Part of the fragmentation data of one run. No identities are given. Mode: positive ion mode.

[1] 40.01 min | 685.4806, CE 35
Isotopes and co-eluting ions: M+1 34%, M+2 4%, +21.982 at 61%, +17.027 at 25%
243.050 : 171 | 279.185 : 113 | 299.262 : 183
317.177 : 602 | 329.144 : 69 | 447.171 : 104
477.713 : 250 | 479.073 : 181 | 533.402 : 122
572.221 : 119 | 573.550 : 999 | 587.351 : 782
600.876 : 175 | 605.651 : 135 | 607.232 : 64
626.767 : 62 | 651.282 : 72 | 667.307 : 101

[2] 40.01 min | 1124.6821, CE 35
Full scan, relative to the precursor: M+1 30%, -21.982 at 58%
994.609 : 52 | 995.691 : 72 | 1065.676 : 674
1066.695 : 999 | 1105.669 : 140 | 1106.655 : 238

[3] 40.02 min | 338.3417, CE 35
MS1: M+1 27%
212.269 : 64 | 240.195 : 62 | 254.215 : 72
303.371 : 603 | 321.289 : 999

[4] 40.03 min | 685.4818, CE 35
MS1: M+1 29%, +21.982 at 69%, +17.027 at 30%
195.219 : 105 | 243.095 : 115 | 317.367 : 248
341.270 : 116 | 347.158 : 120 | 405.254 : 183
429.139 : 114 | 473.488 : 325 | 506.229 : 161
524.166 : 153 | 531.236 : 105 | 558.791 : 144
573.440 : 999 | 587.453 : 700 | 605.358 : 135
641.621 : 139 | 643.339 : 138 | 667.563 : 163

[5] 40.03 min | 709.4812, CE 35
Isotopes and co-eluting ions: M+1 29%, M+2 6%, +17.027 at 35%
596.767 : 138 | 597.478 : 999

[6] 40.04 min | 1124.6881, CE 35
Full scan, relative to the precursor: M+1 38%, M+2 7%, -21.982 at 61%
994.573 : 66 | 995.659 : 73 | 1038.655 : 47
1065.685 : 861 | 1066.621 : 999 | 1105.678 : 199
1106.667 : 268

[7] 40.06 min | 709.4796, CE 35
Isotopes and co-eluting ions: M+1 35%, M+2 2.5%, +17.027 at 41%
596.467 : 95 | 597.565 : 999 | 611.457 : 43
691.441 : 43

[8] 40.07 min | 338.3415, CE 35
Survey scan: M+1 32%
198.210 : 45 | 254.292 : 69 | 282.167 : 42
303.302 : 711 | 321.292 : 999

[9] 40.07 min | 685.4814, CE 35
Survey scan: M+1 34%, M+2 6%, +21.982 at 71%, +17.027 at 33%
249.140 : 147 | 261.150 : 63 | 317.304 : 311
329.036 : 55 | 397.718 : 109 | 405.004 : 129
407.028 : 76 | 416.717 : 227 | 483.122 : 126
510.985 : 107 | 573.396 : 999 | 587.180 : 531
591.885 : 83 | 599.985 : 73 | 652.511 : 72
657.045 : 90 | 665.083 : 97 | 667.240 : 504

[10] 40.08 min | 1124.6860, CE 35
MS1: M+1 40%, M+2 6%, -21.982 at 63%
994.597 : 71 | 995.618 : 64 | 1065.663 : 999
1066.641 : 963 | 1095.641 : 44 | 1105.707 : 234
1106.636 : 248

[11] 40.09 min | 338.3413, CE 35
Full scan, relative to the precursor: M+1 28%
109.129 : 41 | 170.159 : 41 | 177.168 : 56
212.158 : 49 | 254.305 : 83 | 282.344 : 52
303.353 : 680 | 321.238 : 999

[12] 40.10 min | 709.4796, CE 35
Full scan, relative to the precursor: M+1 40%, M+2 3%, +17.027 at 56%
596.953 : 446 | 597.629 : 999 | 691.339 : 81

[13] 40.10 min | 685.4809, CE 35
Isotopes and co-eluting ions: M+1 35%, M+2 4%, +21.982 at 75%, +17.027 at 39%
241.078 : 44 | 261.158 : 124 | 317.361 : 49
341.161 : 45 | 373.416 : 129 | 405.210 : 117
573.359 : 999 | 587.464 : 330 | 621.137 : 61
653.711 : 51

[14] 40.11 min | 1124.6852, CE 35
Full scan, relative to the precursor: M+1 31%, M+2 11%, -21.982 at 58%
994.594 : 71 | 995.607 : 65 | 1038.658 : 42
1065.705 : 970 | 1066.668 : 999 | 1105.664 : 213
1106.726 : 236

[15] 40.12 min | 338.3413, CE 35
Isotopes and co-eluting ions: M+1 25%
163.202 : 48 | 191.179 : 51 | 205.168 : 47
226.261 : 52 | 240.246 : 58 | 254.253 : 64
268.249 : 57 | 282.258 : 42 | 321.251 : 999

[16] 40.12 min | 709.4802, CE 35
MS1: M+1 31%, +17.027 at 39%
596.418 : 124 | 597.494 : 999

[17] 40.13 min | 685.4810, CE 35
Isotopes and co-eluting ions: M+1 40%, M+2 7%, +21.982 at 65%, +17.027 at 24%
257.228 : 87 | 291.193 : 74 | 293.012 : 168
303.220 : 101 | 317.347 : 294 | 347.395 : 116
423.225 : 140 | 429.217 : 276 | 445.492 : 113
499.773 : 180 | 555.122 : 95 | 571.315 : 110
573.513 : 999 | 587.653 : 185 | 601.180 : 184
650.657 : 157 | 658.542 : 73 | 667.317 : 256

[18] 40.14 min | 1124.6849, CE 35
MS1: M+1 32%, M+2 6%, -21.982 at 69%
994.556 : 73 | 995.612 : 59 | 1065.692 : 999
1066.657 : 832 | 1105.660 : 226 | 1106.668 : 207

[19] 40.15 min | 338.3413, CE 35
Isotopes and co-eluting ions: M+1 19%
135.174 : 50 | 163.162 : 57 | 177.221 : 48
240.278 : 55 | 254.302 : 47 | 282.172 : 46
303.311 : 781 | 321.240 : 999

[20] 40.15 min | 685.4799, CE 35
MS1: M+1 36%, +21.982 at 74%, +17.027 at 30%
243.274 : 55 | 251.181 : 95 | 313.271 : 57
317.228 : 150 | 355.206 : 55 | 403.032 : 135
423.222 : 80 | 443.934 : 55 | 498.224 : 73
523.240 : 114 | 563.716 : 80 | 571.830 : 73
573.459 : 999 | 587.544 : 270 | 605.475 : 62
626.348 : 56 | 657.307 : 61 | 667.300 : 66

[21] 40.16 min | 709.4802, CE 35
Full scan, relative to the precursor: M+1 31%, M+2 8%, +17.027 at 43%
597.407 : 999 | 691.428 : 55

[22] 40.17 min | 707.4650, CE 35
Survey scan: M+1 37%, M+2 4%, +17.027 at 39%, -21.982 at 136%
595.446 : 999

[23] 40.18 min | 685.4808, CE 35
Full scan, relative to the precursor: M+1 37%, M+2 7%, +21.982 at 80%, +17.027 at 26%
281.306 : 75 | 317.319 : 243 | 325.047 : 149
347.216 : 93 | 390.231 : 247 | 419.246 : 84
425.272 : 62 | 429.904 : 70 | 473.372 : 95
474.523 : 133 | 475.920 : 257 | 487.254 : 135
573.457 : 999 | 605.464 : 96 | 635.039 : 189
657.172 : 73 | 667.407 : 205 | 670.329 : 67

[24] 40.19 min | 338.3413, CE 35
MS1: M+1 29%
111.138 : 42 | 135.156 : 54 | 149.088 : 41
177.133 : 44 | 191.224 : 44 | 212.243 : 64
226.233 : 55 | 254.262 : 65 | 268.318 : 57
303.294 : 708 | 321.289 : 999

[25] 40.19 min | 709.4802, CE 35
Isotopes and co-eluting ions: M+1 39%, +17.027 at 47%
596.805 : 48 | 597.491 : 999

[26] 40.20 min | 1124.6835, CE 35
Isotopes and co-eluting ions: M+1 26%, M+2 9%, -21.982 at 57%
994.589 : 62 | 995.604 : 62 | 1065.702 : 780
1066.638 : 999 | 1105.672 : 180 | 1106.640 : 260

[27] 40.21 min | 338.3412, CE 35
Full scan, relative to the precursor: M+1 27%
163.140 : 51 | 191.218 : 45 | 212.218 : 42
226.279 : 51 | 254.255 : 59 | 268.293 : 72
282.324 : 54 | 321.257 : 999

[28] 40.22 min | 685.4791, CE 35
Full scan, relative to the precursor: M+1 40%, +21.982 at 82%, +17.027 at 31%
279.130 : 102 | 327.396 : 49 | 338.073 : 88
348.277 : 65 | 372.014 : 150 | 402.316 : 71
415.045 : 54 | 421.062 : 194 | 479.082 : 53
547.113 : 109 | 573.448 : 999 | 581.400 : 53
587.466 : 568 | 611.289 : 71 | 626.416 : 171
667.363 : 524

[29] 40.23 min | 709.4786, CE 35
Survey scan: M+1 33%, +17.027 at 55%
597.550 : 999 | 611.346 : 46 | 691.318 : 75

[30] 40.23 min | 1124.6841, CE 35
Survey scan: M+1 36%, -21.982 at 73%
994.629 : 49 | 995.651 : 66 | 1065.654 : 708
1066.635 : 999 | 1096.692 : 41 | 1105.658 : 167
1106.626 : 241

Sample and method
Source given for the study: Brassica oleracea var. capitata
Instrument: LTQ-FT (Thermo Fisher Scientific)
This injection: cultivar: Kinkei201gou; organism: Brassica oleracea var. capitata; tissue: leaf
Title: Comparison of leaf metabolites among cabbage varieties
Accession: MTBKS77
